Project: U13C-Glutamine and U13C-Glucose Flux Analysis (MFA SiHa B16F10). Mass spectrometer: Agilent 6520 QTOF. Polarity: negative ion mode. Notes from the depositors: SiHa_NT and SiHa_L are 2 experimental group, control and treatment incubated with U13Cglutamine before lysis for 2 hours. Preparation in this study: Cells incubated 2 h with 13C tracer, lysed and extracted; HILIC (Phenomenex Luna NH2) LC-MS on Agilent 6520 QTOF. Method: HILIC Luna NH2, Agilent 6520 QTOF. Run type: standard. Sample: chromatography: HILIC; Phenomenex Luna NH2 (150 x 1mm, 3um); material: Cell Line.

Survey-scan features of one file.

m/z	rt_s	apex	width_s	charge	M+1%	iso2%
473.296	335	1.5e3	13	-	-	-
1000.926	335	1.1e3	46	-	-	-
295.891	335	9.6e2	68	-	-	-
491.807	336	1.2e3	7	-	-	-
565.321	336	1.0e3	12	-	-	-
267.194	336	9.9e2	20	-	-	-
285.048	337	1.6e3	54	-	-	-
458.232	337	1.3e3	32	-	-	-
316.927	337	1.1e3	30	-	-	-
295.161	338	1.9e3	12	-	-	-
1002.924	338	1.1e3	38	-	-	-
512.290	338	1.0e3	6	-	-	-
334.939	338	9.8e2	73	-	-	-
481.304	339	1.5e3	14	-	-	-
331.248	339	1.1e3	72	-	-	-
289.060	339	1.0e3	4	-	-	-
509.333	340	1.4e3	27	-	-	-
855.994	340	9.9e2	6	-	-	-
571.247	341	2.4e3	97	-	-	-
496.320	341	1.6e3	16	-	-	-
331.851	341	1.2e3	37	-	-	-
381.836	341	1.1e3	72	-	-	-
537.309	341	1.0e3	14	-	-	-
346.017	342	1.0e3	73	-	-	-
521.303	342	1.0e3	24	-	-	-
351.097	342	9.8e2	19	-	-	-
431.834	343	1.9e3	161	-	-	-
546.231	343	1.6e3	90	-	-	-
339.121	343	1.0e3	6	-	-	-
526.309	343	9.3e2	8	-	-	-
404.981	344	2.4e3	181	-	-	-
515.322	344	1.1e3	13	-	-	-
583.326	344	1.0e3	12	-	-	-
527.293	344	9.7e2	17	-	-	-
336.898	345	2.5e3	22	-	-	-
524.226	345	1.3e3	10	-	-	-
337.897	345	1.0e3	9	-	-	-
487.290	346	2.0e3	9	-	-	-
449.291	346	1.5e3	44	-	-	-
291.103	346	1.4e3	30	-	-	-
334.146	346	9.9e2	48	-	-	-
389.981	347	1.1e3	86	-	-	-
411.225	347	9.5e2	7	-	-	-
429.205	348	1.7e3	20	-	-	-
396.868	349	1.5e3	60	-	-	-
524.227	349	1.4e3	10	-	-	-
378.276	349	1.1e3	19	-	-	-
379.254	350	2.3e3	38	-	-	-
330.013	350	1.4e3	52	-	-	-
342.169	350	1.3e3	54	-	-	-
312.900	351	2.3e3	84	-	-	-
958.977	351	2.2e3	71	-	-	-
211.068	351	1.2e3	32	-	-	-
196.903	351	1.2e3	13	-	-	-
827.992	351	9.7e2	113	-	-	-
511.289	352	2.0e3	63	-	-	-
493.316	352	1.4e3	13	-	-	-
267.146	352	1.4e3	13	-	-	-
649.216	352	1.3e3	20	-	-	-
234.080	352	1.0e3	56	-	-	-
435.283	352	9.4e2	9	-	-	-
546.235	353	1.4e3	19	-	-	-
539.319	353	1.1e3	21	-	-	-
256.088	353	1.0e3	20	-	-	-
458.232	354	1.5e3	37	-	-	-
565.324	354	1.2e3	14	-	-	-
433.294	354	1.1e3	18	-	-	-
491.799	354	1.1e3	20	-	-	-
450.302	354	9.6e2	12	-	-	-
486.257	354	9.4e2	37	-	-	-
345.084	355	1.0e3	5	-	-	-
331.853	355	9.9e2	22	-	-	-
806.992	356	2.4e3	363	-	-	-
325.175	356	1.6e3	11	-	-	-
316.927	356	1.3e3	28	-	-	-
379.252	357	2.2e3	11	1	38	-
855.980	357	1.5e3	35	-	-	-
425.278	357	9.4e2	9	-	-	-
354.857	358	2.4e3	156	-	-	-
313.989	358	1.7e3	57	-	-	-
332.001	358	1.1e3	38	-	-	-
617.347	358	1.0e3	7	-	-	-
433.300	360	1.2e3	17	-	-	-
432.834	361	1.6e3	75	-	-	-
289.060	361	1.3e3	25	-	-	-
482.958	361	1.2e3	47	-	-	-
527.300	361	9.6e2	8	-	-	-
499.300	362	1.5e3	8	-	-	-
414.829	362	1.4e3	23	-	-	-
256.085	362	1.1e3	13	-	-	-
573.233	362	1.0e3	20	-	-	-
583.327	363	1.1e3	11	-	-	-
382.164	363	9.9e2	6	-	-	-
321.209	363	9.5e2	14	-	-	-
514.332	364	2.2e3	32	-	-	-
176.045	364	2.0e3	105	-	-	-
422.991	364	1.6e3	29	-	-	-
325.177	364	1.5e3	23	-	-	-
329.234	365	1.5e3	150	-	-	-
493.306	365	1.3e3	6	-	-	-
368.185	365	1.3e3	26	-	-	-
631.218	365	1.2e3	16	-	-	-
537.305	365	1.1e3	17	-	-	-
411.229	365	1.1e3	14	-	-	-
325.021	365	1.0e3	32	-	-	-
454.271	366	2.1e3	51	-	-	-
351.223	366	1.8e3	70	-	-	-
958.981	366	1.6e3	9	-	-	-
455.256	366	1.1e3	14	-	-	-
332.002	366	9.9e2	9	-	-	-
196.906	366	9.9e2	21	-	-	-
524.221	367	1.2e3	18	-	-	-
565.313	367	1.2e3	7	-	-	-
728.001	368	1.7e3	11	-	-	-
396.865	368	1.4e3	11	-	-	-
234.923	369	2.1e3	73	-	-	-
571.238	369	2.0e3	11	-	-	-
247.042	369	1.7e3	120	-	-	-
998.021	369	1.1e3	94	-	-	-
489.281	369	1.0e3	21	-	-	-
130.966	369	9.4e2	10	-	-	-
546.232	370	1.7e3	56	-	-	-
351.226	370	1.2e3	11	-	-	-
342.172	370	1.2e3	9	-	-	-
435.276	370	9.8e2	31	-	-	-
498.313	371	2.4e3	58	-	-	-
491.805	371	1.2e3	16	-	-	-
339.198	371	1.2e3	8	-	-	-
276.879	371	9.6e2	21	-	-	-
372.952	372	1.8e3	109	-	-	-
211.064	373	1.2e3	9	-	-	-
425.203	373	1.1e3	10	-	-	-
515.318	373	1.1e3	12	-	-	-
267.145	374	1.8e3	10	-	-	-
509.322	374	1.3e3	6	-	-	-
309.176	374	1.2e3	7	-	-	-
256.088	375	1.1e3	23	-	-	-
527.291	375	1.1e3	14	-	-	-
378.275	375	1.0e3	38	-	-	-
649.221	376	1.4e3	49	-	-	-
414.827	376	1.4e3	34	-	-	-
492.800	376	1.1e3	117	-	-	-
524.231	377	1.6e3	9	-	-	-
493.314	378	1.5e3	13	-	-	-
624.203	378	9.5e2	27	-	-	-
391.966	379	1.4e3	13	-	-	-
331.103	379	9.6e2	27	-	-	-
433.301	380	1.2e3	14	-	-	-
291.100	380	1.1e3	19	-	-	-
289.061	381	1.2e3	9	-	-	-
572.243	381	1.1e3	19	-	-	-
565.322	381	1.1e3	9	-	-	-
429.205	382	1.7e3	35	-	-	-
449.295	382	1.5e3	16	-	-	-
285.047	382	1.5e3	39	-	-	-
392.965	382	1.1e3	71	-	-	-
588.264	382	9.4e2	49	-	-	-
487.288	383	2.3e3	48	-	-	-
498.314	383	2.2e3	15	-	-	-
496.323	383	1.7e3	40	-	-	-
465.296	383	1.3e3	42	-	-	-
581.360	383	1.3e3	18	-	-	-
353.140	383	9.9e2	24	-	-	-
451.160	383	9.5e2	22	-	-	-
958.976	384	2.2e3	46	-	-	-
396.870	384	1.5e3	8	-	-	-
550.764	384	1.2e3	6	-	-	-
969.016	384	1.1e3	32	-	-	-
196.903	384	1.1e3	23	-	-	-
258.076	384	1.0e3	6	-	-	-
538.317	384	1.0e3	12	-	-	-
311.220	384	9.6e2	48	-	-	-
470.261	385	1.1e3	56	-	-	-
325.179	386	1.5e3	9	-	-	-
396.867	386	1.4e3	79	3	46	-
120.038	386	9.4e2	36	-	-	-
485.265	387	1.8e3	30	-	-	-
385.213	387	1.2e3	68	-	-	-
329.234	387	1.1e3	29	-	-	-
211.068	388	1.3e3	16	-	-	-
539.319	389	1.3e3	23	-	-	-
521.313	389	1.2e3	55	-	-	-
346.020	389	1.0e3	9	-	-	-
525.305	390	1.6e3	94	-	-	-
540.346	390	1.6e3	104	-	-	-
1016.000	390	1.4e3	126	-	-	-
447.275	390	1.1e3	15	-	-	-
473.294	391	1.5e3	36	-	-	-
523.325	391	1.3e3	11	-	-	-
130.967	391	1.2e3	28	-	-	-
214.914	392	1.3e3	101	-	-	-
585.328	392	1.3e3	10	-	-	-
382.167	392	1.1e3	38	-	-	-
285.051	393	1.3e3	12	-	-	-
256.084	393	1.2e3	6	-	-	-
299.130	394	1.2e3	56	-	-	-
463.289	394	9.5e2	11	-	-	-
211.066	395	1.5e3	24	-	-	-
481.303	395	1.4e3	19	-	-	-
617.349	395	9.8e2	32	-	-	-
